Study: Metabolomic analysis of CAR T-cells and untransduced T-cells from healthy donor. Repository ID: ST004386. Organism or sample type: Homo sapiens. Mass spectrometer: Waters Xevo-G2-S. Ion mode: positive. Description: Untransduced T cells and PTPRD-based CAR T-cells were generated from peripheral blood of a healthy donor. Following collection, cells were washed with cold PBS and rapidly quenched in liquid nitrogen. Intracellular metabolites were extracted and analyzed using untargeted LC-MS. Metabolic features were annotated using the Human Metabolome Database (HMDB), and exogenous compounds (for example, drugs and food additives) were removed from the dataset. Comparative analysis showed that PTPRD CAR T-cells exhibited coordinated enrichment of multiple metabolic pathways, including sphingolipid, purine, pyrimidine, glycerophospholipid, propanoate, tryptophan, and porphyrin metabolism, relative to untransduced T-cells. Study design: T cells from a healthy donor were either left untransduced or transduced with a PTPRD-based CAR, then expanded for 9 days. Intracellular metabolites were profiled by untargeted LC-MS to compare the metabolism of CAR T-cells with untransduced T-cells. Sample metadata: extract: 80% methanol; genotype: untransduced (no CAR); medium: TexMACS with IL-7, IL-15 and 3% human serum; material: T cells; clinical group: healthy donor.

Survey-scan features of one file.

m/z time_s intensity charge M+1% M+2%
302.096 909 8.8e4 1 15 -
459.297 909 7.1e4 2 37 -
507.333 909 6.9e4 - - -
349.166 909 6.5e4 - - -
179.584 909 4.0e4 - - -
153.066 909 3.5e4 - - -
200.099 909 3.5e4 - - -
911.572 909 3.2e4 - - -
347.160 909 2.8e4 - - -
890.641 909 2.8e4 - - -
381.117 909 2.7e4 - - -
563.422 910 7.7e4 - - -
443.333 910 5.0e4 1 21 -
701.528 910 4.4e4 - - -
558.467 910 3.1e4 - - -
718.555 911 2.1e5 1 40 -
739.486 911 1.4e5 1 39 -
939.626 911 9.5e4 1 47 -
445.349 911 6.8e4 1 26 -
551.363 911 4.6e4 - - -
470.345 911 4.0e4 - - -
481.810 911 3.4e4 - - -
435.247 911 3.2e4 - - -
567.357 911 3.1e4 - - -
747.592 911 3.0e4 - - -
478.828 911 2.8e4 - - -
269.230 912 5.5e4 - - -
320.280 912 4.9e4 - - -
762.584 913 1.4e5 1 41 -
296.281 913 1.1e5 - - -
783.516 913 8.8e4 1 40 -
334.241 913 7.7e4 1 31 -
607.448 913 6.9e4 1 33 -
395.263 913 6.6e4 2 39 -
503.323 913 6.5e4 2 52 -
983.656 913 5.9e4 1 50 -
790.618 913 4.8e4 - - -
416.313 913 4.5e4 - - -
611.388 913 4.0e4 - - -
745.556 913 2.8e4 - - -
